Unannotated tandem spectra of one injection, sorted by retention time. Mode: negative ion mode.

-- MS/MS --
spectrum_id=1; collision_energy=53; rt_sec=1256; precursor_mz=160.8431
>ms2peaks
m=56.4327 i=15
m=72.3816 i=18
m=73.0297 i=28
m=74.2948 i=18
m=90.5813 i=18
m=92.8854 i=17
m=160.8432 i=100

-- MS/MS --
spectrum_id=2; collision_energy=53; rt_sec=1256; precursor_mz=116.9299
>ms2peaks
m=51.9112 i=23
m=52.0331 i=26
m=54.0325 i=23
m=99.9267 i=100
m=116.9300 i=76

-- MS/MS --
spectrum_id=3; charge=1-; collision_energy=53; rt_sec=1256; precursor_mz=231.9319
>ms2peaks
m=51.8601 i=65
m=59.3731 i=76
m=63.3560 i=81
m=63.6952 i=65
m=69.8645 i=74
m=70.0286 i=71
m=91.2096 i=84
m=135.2643 i=89
m=164.6291 i=79
m=183.9579 i=100

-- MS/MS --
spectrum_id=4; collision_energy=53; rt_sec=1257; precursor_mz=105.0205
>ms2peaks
m=73.2340 i=93
m=75.2546 i=100
m=80.5757 i=93

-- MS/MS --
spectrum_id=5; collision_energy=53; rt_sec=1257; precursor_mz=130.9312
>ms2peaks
m=59.0705 i=53
m=85.0663 i=100
m=87.0459 i=52
m=119.9763 i=52

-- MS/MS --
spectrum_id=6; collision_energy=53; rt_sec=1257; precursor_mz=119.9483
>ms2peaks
m=57.6377 i=15
m=57.6868 i=15
m=61.9882 i=100
m=62.2820 i=13
m=62.6457 i=14
m=72.7087 i=16
m=79.1255 i=14
m=82.6353 i=15

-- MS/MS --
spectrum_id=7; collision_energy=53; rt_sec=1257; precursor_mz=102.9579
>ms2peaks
m=51.0410 i=21
m=57.0343 i=57
m=59.0137 i=100
m=73.0296 i=48

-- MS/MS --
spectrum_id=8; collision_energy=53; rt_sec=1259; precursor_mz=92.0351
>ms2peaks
m=54.1729 i=3
m=54.6969 i=3
m=56.6000 i=3
m=64.0433 i=3
m=67.2520 i=3
m=72.3218 i=3
m=92.0353 i=100

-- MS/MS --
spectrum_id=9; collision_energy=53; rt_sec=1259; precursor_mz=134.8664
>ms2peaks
m=59.4980 i=5
m=61.6133 i=5
m=62.2356 i=6
m=76.7812 i=6
m=89.0251 i=6
m=94.5391 i=5
m=106.2045 i=6
m=106.4508 i=5
m=134.8669 i=100

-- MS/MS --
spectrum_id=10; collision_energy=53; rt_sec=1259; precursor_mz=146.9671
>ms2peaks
m=61.9882 i=100
m=87.9259 i=9
m=89.0251 i=9
m=90.9720 i=5
m=102.9497 i=10
m=118.9674 i=6

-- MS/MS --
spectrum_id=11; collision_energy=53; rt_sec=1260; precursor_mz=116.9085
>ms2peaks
m=73.0296 i=30
m=99.9267 i=100

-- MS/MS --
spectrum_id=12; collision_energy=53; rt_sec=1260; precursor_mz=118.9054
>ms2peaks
m=53.1301 i=79
m=73.6797 i=92
m=81.9709 i=100

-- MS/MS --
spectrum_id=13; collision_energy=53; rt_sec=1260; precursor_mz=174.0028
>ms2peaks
m=56.6067 i=8
m=61.9882 i=100
m=65.6257 i=6
m=69.3943 i=7
m=73.3619 i=7
m=91.9744 i=8

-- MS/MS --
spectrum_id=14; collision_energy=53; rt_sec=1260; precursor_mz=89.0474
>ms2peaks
m=71.0140 i=100
m=87.0094 i=53

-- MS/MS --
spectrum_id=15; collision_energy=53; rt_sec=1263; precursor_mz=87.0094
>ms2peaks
m=50.4505 i=21
m=59.6966 i=20
m=60.5639 i=18
m=70.8355 i=21
m=71.6602 i=18
m=87.0095 i=100

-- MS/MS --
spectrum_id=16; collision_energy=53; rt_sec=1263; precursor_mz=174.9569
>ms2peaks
m=79.9095 i=5
m=90.9720 i=52
m=118.9675 i=100
m=124.0423 i=6
m=146.9623 i=63

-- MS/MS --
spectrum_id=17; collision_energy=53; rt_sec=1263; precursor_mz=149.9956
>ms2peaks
m=53.0389 i=71
m=53.5266 i=80
m=70.4811 i=70
m=79.3436 i=76
m=107.0170 i=79
m=107.2572 i=92
m=133.2384 i=100
m=149.9960 i=76

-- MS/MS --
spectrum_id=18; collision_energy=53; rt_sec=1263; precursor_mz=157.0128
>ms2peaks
m=88.8922 i=22
m=89.0252 i=100
m=112.9586 i=23
m=120.9659 i=21

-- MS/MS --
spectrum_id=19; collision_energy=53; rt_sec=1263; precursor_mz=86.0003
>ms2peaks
m=59.9255 i=28
m=63.6394 i=29
m=72.4842 i=30
m=74.6267 i=34
m=86.0000 i=100

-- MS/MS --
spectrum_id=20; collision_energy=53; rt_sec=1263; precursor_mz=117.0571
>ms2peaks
m=78.0942 i=26
m=99.9190 i=29
m=99.9267 i=100
m=117.0569 i=39

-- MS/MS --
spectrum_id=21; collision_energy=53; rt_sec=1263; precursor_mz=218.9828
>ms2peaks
m=102.7469 i=77
m=143.9046 i=91
m=156.9654 i=100
m=212.7684 i=79

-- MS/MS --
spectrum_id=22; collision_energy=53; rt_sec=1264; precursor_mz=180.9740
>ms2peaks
m=55.3071 i=75
m=58.3340 i=82
m=59.1392 i=76
m=72.1455 i=100
m=77.5435 i=85
m=78.4776 i=96
m=87.5035 i=95
m=119.3580 i=84
m=130.2980 i=95

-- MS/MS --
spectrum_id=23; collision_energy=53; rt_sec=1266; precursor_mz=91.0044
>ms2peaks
m=53.3948 i=75
m=61.5588 i=90
m=65.8203 i=100
m=71.5517 i=89

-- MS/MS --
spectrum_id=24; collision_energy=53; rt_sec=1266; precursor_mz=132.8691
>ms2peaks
m=53.2980 i=5
m=53.7784 i=6
m=54.2438 i=6
m=72.7943 i=6
m=79.4026 i=7
m=91.8722 i=7
m=105.3234 i=7
m=132.8692 i=100

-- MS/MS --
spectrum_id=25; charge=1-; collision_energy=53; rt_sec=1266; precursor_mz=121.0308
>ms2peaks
m=60.9383 i=59
m=61.9882 i=91
m=94.0306 i=100

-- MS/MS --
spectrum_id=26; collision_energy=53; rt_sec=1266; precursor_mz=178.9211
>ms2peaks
m=57.9754 i=100
m=70.2364 i=54

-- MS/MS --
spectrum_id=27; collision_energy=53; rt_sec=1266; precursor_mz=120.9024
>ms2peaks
m=56.9782 i=78
m=58.4717 i=99
m=58.8073 i=100
m=60.3959 i=80
m=62.7588 i=94
m=99.7793 i=99

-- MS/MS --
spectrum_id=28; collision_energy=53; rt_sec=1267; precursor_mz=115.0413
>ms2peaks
m=57.4657 i=76
m=65.8253 i=75
m=69.5778 i=86
m=72.0085 i=93
m=72.7896 i=81
m=84.3338 i=87
m=86.2454 i=80
m=86.5573 i=92
m=95.1274 i=100
m=102.2670 i=89
m=111.5255 i=90

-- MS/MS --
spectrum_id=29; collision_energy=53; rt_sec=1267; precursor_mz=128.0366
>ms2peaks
m=53.3470 i=44
m=64.6267 i=47
m=75.9119 i=61
m=128.0370 i=100

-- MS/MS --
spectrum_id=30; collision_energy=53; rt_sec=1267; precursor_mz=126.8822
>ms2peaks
m=82.9466 i=100
m=91.9746 i=33
m=122.9430 i=17

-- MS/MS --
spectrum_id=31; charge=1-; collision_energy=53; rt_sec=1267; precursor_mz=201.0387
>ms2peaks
m=51.5170 i=24
m=67.1971 i=23
m=70.7254 i=24
m=75.4048 i=24
m=75.8120 i=25
m=88.1011 i=23
m=89.0250 i=100
m=97.9927 i=23
m=107.5627 i=25
m=113.1951 i=24
m=123.1841 i=28
m=135.6772 i=24

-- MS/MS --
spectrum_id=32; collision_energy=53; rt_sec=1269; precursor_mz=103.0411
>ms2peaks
m=57.0344 i=38
m=59.0137 i=100
m=73.0298 i=32
m=87.9263 i=25
m=103.0412 i=40

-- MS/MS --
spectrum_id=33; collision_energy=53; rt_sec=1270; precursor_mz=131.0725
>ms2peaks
m=52.9280 i=69
m=85.8662 i=71
m=91.9754 i=88
m=96.8941 i=73
m=131.0730 i=100

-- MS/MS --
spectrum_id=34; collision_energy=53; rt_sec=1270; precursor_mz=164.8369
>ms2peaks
m=51.9648 i=43
m=103.0897 i=49
m=138.0126 i=59
m=152.1608 i=79
m=164.8372 i=100

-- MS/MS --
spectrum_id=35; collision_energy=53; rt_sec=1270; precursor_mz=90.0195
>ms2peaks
m=50.3001 i=81
m=59.9874 i=91
m=65.0661 i=88
m=65.3788 i=100
m=73.6677 i=97

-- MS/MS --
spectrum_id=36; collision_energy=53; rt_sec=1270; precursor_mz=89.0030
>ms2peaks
m=71.0140 i=100
m=87.0093 i=73

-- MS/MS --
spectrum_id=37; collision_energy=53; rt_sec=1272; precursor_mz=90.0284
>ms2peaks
m=90.0285 i=100

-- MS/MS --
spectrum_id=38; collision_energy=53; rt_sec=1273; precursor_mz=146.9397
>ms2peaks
m=61.9882 i=100
m=87.9260 i=5
m=89.0253 i=5
m=90.9723 i=4
m=102.9501 i=5

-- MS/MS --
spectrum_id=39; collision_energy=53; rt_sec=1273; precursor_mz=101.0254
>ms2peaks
m=55.9081 i=80
m=58.3469 i=86
m=76.4143 i=94
m=76.7216 i=100

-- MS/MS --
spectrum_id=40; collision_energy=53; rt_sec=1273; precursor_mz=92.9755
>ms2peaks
m=50.7052 i=88
m=58.7003 i=83
m=73.8626 i=100

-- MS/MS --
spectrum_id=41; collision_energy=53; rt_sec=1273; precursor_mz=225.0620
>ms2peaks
m=60.5653 i=93
m=60.5685 i=75
m=70.2756 i=75
m=73.5246 i=96
m=82.6402 i=86
m=142.0991 i=98
m=172.3388 i=100
m=217.1255 i=93

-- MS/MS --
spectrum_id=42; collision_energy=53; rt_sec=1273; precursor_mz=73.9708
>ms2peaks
m=68.1966 i=92
m=70.4913 i=100

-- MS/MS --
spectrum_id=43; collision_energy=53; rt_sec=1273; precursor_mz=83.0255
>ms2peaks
m=50.8599 i=25
m=52.9096 i=26
m=66.3433 i=35
m=76.4218 i=37
m=77.9992 i=38
m=83.0257 i=100

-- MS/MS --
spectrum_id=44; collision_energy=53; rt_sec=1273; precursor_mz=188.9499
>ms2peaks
m=51.9465 i=67
m=64.8031 i=72
m=67.2713 i=82
m=71.4174 i=61
m=75.0017 i=81
m=76.4229 i=76
m=79.4891 i=72
m=144.9601 i=100
m=147.7263 i=88

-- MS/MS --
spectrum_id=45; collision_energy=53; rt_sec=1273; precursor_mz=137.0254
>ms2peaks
m=50.8015 i=20
m=65.7972 i=22
m=74.2203 i=22
m=93.0354 i=100

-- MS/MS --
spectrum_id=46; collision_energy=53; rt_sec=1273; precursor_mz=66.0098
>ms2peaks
m=56.3588 i=8
m=66.0097 i=100

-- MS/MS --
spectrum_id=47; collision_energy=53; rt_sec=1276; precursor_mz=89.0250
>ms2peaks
m=71.0139 i=3
m=87.0093 i=2
m=89.0251 i=100

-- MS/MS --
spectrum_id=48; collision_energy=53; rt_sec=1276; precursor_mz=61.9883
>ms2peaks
m=61.9882 i=100

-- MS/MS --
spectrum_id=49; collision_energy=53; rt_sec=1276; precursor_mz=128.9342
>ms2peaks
m=63.0469 i=40
m=79.0852 i=51
m=84.9437 i=100
m=95.0831 i=44
m=117.9850 i=48

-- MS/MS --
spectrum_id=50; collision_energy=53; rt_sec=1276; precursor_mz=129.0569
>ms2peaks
m=56.3920 i=38
m=56.8810 i=36
m=60.7384 i=40
m=84.9437 i=100
m=115.2207 i=43
m=117.5402 i=40
m=129.0574 i=82

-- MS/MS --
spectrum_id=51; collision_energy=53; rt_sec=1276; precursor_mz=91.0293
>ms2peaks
m=50.3587 i=23
m=50.9034 i=20
m=59.5354 i=22
m=91.0295 i=100

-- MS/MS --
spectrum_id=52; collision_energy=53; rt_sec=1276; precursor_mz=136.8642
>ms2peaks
m=64.0088 i=17
m=76.9281 i=20
m=82.9904 i=20
m=93.0354 i=89
m=136.8638 i=100

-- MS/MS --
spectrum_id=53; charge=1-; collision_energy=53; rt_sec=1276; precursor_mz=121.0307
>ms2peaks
m=54.6816 i=11
m=70.8290 i=9
m=98.5490 i=10
m=121.0306 i=100

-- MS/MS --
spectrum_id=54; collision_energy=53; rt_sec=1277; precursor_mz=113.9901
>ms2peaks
m=53.9938 i=73
m=79.0434 i=78
m=81.9042 i=93
m=90.8706 i=100

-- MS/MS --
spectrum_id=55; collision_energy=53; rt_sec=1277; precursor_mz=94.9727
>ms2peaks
m=52.0636 i=90
m=59.2385 i=100

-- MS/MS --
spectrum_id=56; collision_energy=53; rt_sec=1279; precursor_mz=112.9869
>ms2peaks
m=68.9958 i=100
m=108.0705 i=4
m=112.9871 i=5

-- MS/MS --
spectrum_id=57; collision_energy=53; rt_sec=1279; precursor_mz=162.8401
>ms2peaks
m=70.4778 i=12
m=74.2422 i=12
m=120.3184 i=15
m=126.0191 i=18
m=162.8403 i=100

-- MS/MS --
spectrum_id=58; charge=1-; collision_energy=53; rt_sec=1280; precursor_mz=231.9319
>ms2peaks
m=50.0862 i=84
m=67.5893 i=88
m=68.4211 i=100
m=79.6893 i=90
m=163.4164 i=100

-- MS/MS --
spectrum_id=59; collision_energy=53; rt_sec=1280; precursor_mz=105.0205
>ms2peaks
m=62.7971 i=100
m=66.1536 i=93
m=79.7873 i=92

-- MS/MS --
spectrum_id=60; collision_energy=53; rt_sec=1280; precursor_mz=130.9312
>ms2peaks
m=59.9641 i=59
m=85.0665 i=100
m=106.0324 i=64

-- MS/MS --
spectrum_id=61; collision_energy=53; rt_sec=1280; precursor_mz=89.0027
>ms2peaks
m=71.0140 i=100
m=87.0093 i=58

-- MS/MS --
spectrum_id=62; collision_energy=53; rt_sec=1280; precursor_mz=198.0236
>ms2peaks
m=50.3167 i=47
m=61.9882 i=100
m=63.9623 i=54
m=79.8656 i=56
m=128.2409 i=58
m=143.5766 i=77

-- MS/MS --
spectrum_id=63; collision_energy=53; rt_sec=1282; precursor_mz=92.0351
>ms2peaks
m=51.2711 i=3
m=63.4672 i=3
m=66.7977 i=3
m=90.0197 i=4
m=92.0353 i=100

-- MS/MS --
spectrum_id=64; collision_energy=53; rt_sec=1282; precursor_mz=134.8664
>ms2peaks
m=51.8878 i=7
m=82.8979 i=8
m=109.5725 i=8
m=123.6401 i=7
m=134.8667 i=100

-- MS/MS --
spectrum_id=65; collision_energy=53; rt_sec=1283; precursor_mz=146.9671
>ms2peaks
m=61.9883 i=100
m=70.9211 i=3
m=87.9259 i=4
m=89.0250 i=4
m=90.9721 i=4
m=102.9501 i=8
m=118.9679 i=3
m=134.0218 i=3

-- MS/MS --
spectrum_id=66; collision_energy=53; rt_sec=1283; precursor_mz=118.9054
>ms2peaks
m=59.2230 i=100
m=74.8631 i=100

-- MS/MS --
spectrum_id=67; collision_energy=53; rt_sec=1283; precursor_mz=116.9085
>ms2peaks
m=53.9673 i=20
m=71.0503 i=37
m=73.0298 i=43
m=99.9271 i=100

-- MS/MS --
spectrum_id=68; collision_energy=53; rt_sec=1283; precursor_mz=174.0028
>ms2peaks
m=50.1873 i=4
m=57.5429 i=5
m=61.9883 i=100
m=74.2287 i=6
m=74.3722 i=5
m=85.8897 i=6
m=96.4910 i=6

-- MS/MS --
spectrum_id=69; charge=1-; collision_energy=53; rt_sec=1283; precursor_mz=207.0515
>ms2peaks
m=66.9821 i=91
m=71.0406 i=96
m=81.0697 i=100
m=132.9494 i=99

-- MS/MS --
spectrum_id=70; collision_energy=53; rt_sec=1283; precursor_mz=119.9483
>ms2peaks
m=61.9881 i=100
m=69.8375 i=12
m=78.6764 i=13
m=91.9747 i=15
m=109.0280 i=15

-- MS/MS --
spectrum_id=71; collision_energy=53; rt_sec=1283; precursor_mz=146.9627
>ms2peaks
m=58.9588 i=3
m=61.9882 i=100
m=62.9880 i=3
m=89.0250 i=6
m=118.9669 i=3

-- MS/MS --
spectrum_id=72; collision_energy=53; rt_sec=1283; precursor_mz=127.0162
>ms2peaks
m=50.7126 i=17
m=57.8485 i=21
m=82.9465 i=100
m=92.3629 i=18
m=93.6612 i=21

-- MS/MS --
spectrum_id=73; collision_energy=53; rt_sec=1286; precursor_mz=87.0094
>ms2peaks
m=52.7609 i=17
m=54.1256 i=16
m=64.6665 i=19
m=68.4093 i=19
m=87.0094 i=100

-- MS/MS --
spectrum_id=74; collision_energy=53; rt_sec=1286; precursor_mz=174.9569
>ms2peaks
m=51.0048 i=8
m=52.9671 i=9
m=90.9721 i=44
m=111.9223 i=11
m=118.9677 i=100
m=146.9624 i=90
m=168.9391 i=10

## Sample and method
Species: Rattus norvegicus
Mass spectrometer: Thermo Q Exactive Orbitrap
Preparation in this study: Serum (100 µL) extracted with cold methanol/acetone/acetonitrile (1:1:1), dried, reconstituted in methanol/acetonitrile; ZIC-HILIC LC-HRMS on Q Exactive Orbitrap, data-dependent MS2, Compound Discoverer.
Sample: dose: 15 mg/kg/day; treatment: fluoxetine; health: control (group housed); time: 3 weeks treatment; material: serum
Data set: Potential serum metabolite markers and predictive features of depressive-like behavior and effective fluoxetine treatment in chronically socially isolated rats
